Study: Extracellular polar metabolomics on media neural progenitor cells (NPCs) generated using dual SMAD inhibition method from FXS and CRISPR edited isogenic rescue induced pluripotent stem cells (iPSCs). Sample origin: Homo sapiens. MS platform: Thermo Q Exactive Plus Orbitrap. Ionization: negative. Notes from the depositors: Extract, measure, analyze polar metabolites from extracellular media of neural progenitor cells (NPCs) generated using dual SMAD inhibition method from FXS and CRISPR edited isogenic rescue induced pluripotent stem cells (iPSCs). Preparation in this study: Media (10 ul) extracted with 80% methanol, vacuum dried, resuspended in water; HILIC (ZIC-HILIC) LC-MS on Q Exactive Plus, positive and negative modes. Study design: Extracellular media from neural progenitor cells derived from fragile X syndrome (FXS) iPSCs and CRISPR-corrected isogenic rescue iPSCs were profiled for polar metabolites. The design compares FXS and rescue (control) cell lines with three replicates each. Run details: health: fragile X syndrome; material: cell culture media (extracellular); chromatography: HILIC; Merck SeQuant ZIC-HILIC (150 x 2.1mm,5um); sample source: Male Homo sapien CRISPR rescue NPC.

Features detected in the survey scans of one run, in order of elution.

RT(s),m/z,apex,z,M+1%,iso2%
161,117.055,6.3e4,-,-,-
162,174.954,3.5e5,-,-,-
162,162.041,2.3e5,-,-,-
162,104.974,2.1e5,-,-,-
162,131.070,2.0e5,-,-,-
162,118.892,8.5e4,-,-,-
162,261.134,6.3e4,-,-,-
162,393.042,6.2e4,1,17,-
163,189.041,1.0e5,-,-,-
163,118.008,9.9e4,-,-,-
163,218.068,9.7e4,-,-,-
163,158.054,9.6e4,-,-,-
163,90.970,8.9e4,-,-,-
163,220.083,8.2e4,-,-,-
163,134.054,8.0e4,-,-,-
163,106.036,7.4e4,-,-,-
165,180.033,5.4e5,-,-,-
165,118.909,9.2e4,-,-,-
165,154.959,8.7e4,-,-,-
166,181.991,4.0e5,-,-,-
166,156.056,2.3e5,-,-,-
166,95.012,1.5e5,-,-,-
166,212.075,1.1e5,-,-,-
166,137.023,1.0e5,-,-,-
166,92.032,8.6e4,-,-,-
166,197.082,8.0e4,-,-,-
166,190.061,6.8e4,-,-,-
166,150.055,6.8e4,-,-,-
166,226.084,6.1e4,-,-,-
168,137.939,1.6e5,-,-,-
168,165.040,1.2e5,-,-,-
168,96.044,9.0e4,-,-,-
168,136.039,8.8e4,-,-,-
168,153.066,6.4e4,-,-,-
168,93.044,6.4e4,-,-,-
168,160.070,5.8e4,-,-,-
169,172.969,8.2e4,-,-,-
169,206.046,7.6e4,-,-,-
171,92.974,1.5e5,-,-,-
171,78.965,1.5e5,-,-,-
171,100.984,9.0e4,-,-,-
171,139.039,7.7e4,-,-,-
171,111.044,6.0e4,-,-,-
172,208.934,2.5e5,-,-,-
172,194.939,1.7e5,-,-,-
172,210.931,1.3e5,-,-,-
172,90.026,1.0e5,-,-,-
172,215.093,1.0e5,-,-,-
172,182.046,9.5e4,-,-,-
172,96.983,9.1e4,-,-,-
172,137.986,7.6e4,-,-,-
172,138.055,6.1e4,-,-,-
172,209.045,6.0e4,-,-,-
173,133.051,6.6e5,-,-,-
173,192.087,3.4e5,-,-,-
173,108.032,6.8e4,-,-,-
173,136.014,6.4e4,-,-,-
173,127.075,6.1e4,-,-,-
175,98.948,5.9e5,-,-,-
175,139.006,1.8e5,-,-,-
175,140.034,1.2e5,-,-,-
175,186.041,7.1e4,-,-,-
175,220.083,6.5e4,-,-,-
175,84.027,6.4e4,-,-,-
175,157.013,6.0e4,-,-,-
176,100.945,1.8e5,-,-,-
176,246.008,1.3e5,-,-,-
176,158.924,6.1e4,-,-,-
178,312.172,1.7e5,-,-,-
178,234.921,9.1e4,-,-,-
178,103.998,6.9e4,-,-,-
178,296.027,7.3e4,-,-,-
179,87.044,2.3e5,-,-,-
179,107.037,1.3e5,-,-,-
179,164.034,6.6e4,-,-,-
179,186.983,6.0e4,-,-,-
181,101.060,4.1e5,-,-,-
181,152.001,1.4e5,-,-,-
181,166.017,1.2e5,-,-,-
181,97.065,1.1e5,-,-,-
181,139.003,9.8e4,-,-,-
181,168.049,7.6e4,-,-,-
181,179.034,6.0e4,-,-,-
182,133.013,5.5e5,-,-,-
182,158.046,3.0e5,-,-,-
182,79.956,1.6e5,-,-,-
182,158.035,1.5e5,-,-,-
182,211.073,1.5e5,-,-,-
182,182.046,1.3e5,-,-,-
182,203.057,1.0e5,-,-,-
182,115.029,8.5e4,-,-,-
182,197.083,8.1e4,-,-,-
182,181.051,6.6e4,-,-,-
182,178.036,6.3e4,-,-,-
184,121.028,4.3e5,-,-,-
184,146.054,2.3e5,-,-,-
184,213.077,1.4e5,-,-,-
184,149.035,1.2e5,-,-,-
184,137.071,9.8e4,-,-,-
184,115.014,9.2e4,-,-,-
184,187.081,9.0e4,-,-,-
184,108.032,8.6e4,-,-,-
184,185.111,8.5e4,-,-,-
184,174.041,7.9e4,-,-,-
184,126.027,7.7e4,-,-,-
184,215.057,7.6e4,-,-,-
185,122.975,1.8e5,-,-,-
185,142.956,1.1e5,-,-,-
186,190.054,1.5e5,-,-,-
186,105.018,9.5e4,-,-,-
188,126.927,7.8e5,-,-,-
188,110.035,7.7e5,-,-,-
188,125.035,7.0e5,-,-,-
188,114.018,6.3e5,-,-,-
188,149.046,6.2e5,-,-,-
188,138.066,5.9e5,-,-,-
188,76.003,5.8e5,-,-,-
188,130.936,4.4e5,-,-,-
188,123.019,4.3e5,-,-,-
188,108.038,4.1e5,-,-,-
188,241.083,3.9e5,-,-,-
188,150.030,3.6e5,-,-,-
188,119.024,3.5e5,-,-,-
188,135.067,3.4e5,-,-,-
188,164.046,3.3e5,-,-,-
188,120.019,3.0e5,-,-,-
188,132.019,3.0e5,-,-,-
188,176.057,2.6e5,-,-,-
188,135.019,2.1e5,-,-,-
188,148.062,2.1e5,-,-,-
188,147.030,2.0e5,-,-,-
188,115.050,1.9e5,-,-,-
188,188.093,1.8e5,-,-,-
188,204.088,1.8e5,-,-,-
188,177.041,1.7e5,-,-,-
188,223.073,1.6e5,-,-,-
188,136.014,1.6e5,-,-,-
188,217.072,1.5e5,-,-,-
188,153.029,1.4e5,-,-,-
188,147.055,1.3e5,-,-,-
188,126.018,1.3e5,-,-,-
188,126.055,1.2e5,-,-,-
188,165.066,9.7e4,-,-,-
188,95.060,9.7e4,-,-,-
188,90.970,8.6e4,-,-,-
188,258.100,7.3e4,-,-,-
188,221.067,7.1e4,-,-,-
188,265.121,6.0e4,-,-,-
189,176.020,4.8e5,-,-,-
189,162.078,2.2e5,-,-,-
189,485.134,6.5e4,-,-,-
191,128.884,3.4e5,-,-,-
191,135.970,3.3e5,-,-,-
191,167.047,2.1e5,-,-,-
191,729.088,1.8e5,-,-,-
191,564.137,1.3e5,1,17,-
191,336.899,8.3e4,-,-,-
191,266.151,7.3e4,-,-,-
191,367.028,6.8e4,1,26,-
192,126.950,5.6e5,-,-,-
192,297.153,4.5e5,-,-,-
192,128.917,3.5e5,-,-,-
192,82.936,2.7e5,-,-,-
192,84.934,1.9e5,-,-,-
192,242.086,7.6e4,-,-,-
192,262.095,6.7e4,-,-,-
192,225.077,6.2e4,-,-,-
192,353.072,1.3e5,1,19,-
192,353.031,1.1e5,1,17,-
194,126.980,7.7e5,-,-,-
194,84.938,5.4e5,-,-,-
194,355.055,5.1e5,-,-,-
194,128.978,5.1e5,-,-,-
194,339.200,4.4e5,-,-,-
194,239.140,2.6e5,-,-,-
194,110.974,2.3e5,-,-,-
194,84.967,2.2e5,-,-,-
194,97.180,2.0e5,-,-,-
194,136.998,1.3e5,-,-,-
194,241.073,1.0e5,-,-,-
194,294.832,9.4e4,-,-,-
194,224.057,9.0e4,-,-,-
194,235.073,8.5e4,-,-,-
194,232.061,8.1e4,-,-,-
194,416.027,7.6e4,-,-,-
194,254.069,6.9e4,-,-,-
194,326.188,1.8e5,-,-,-
194,604.992,1.1e5,1,38,-
195,120.995,7.4e5,-,-,-
195,356.048,2.1e5,-,-,-
195,234.932,8.1e4,-,-,-
195,375.031,3.3e5,1,22,-
195,415.023,7.6e4,-,-,-
196,128.925,6.6e5,-,-,-
196,128.919,4.5e5,-,-,-
196,128.924,3.9e5,-,-,-
196,84.917,3.1e5,-,-,-
196,352.041,3.0e5,-,-,-
196,128.945,2.4e5,-,-,-
196,132.867,2.0e5,-,-,-
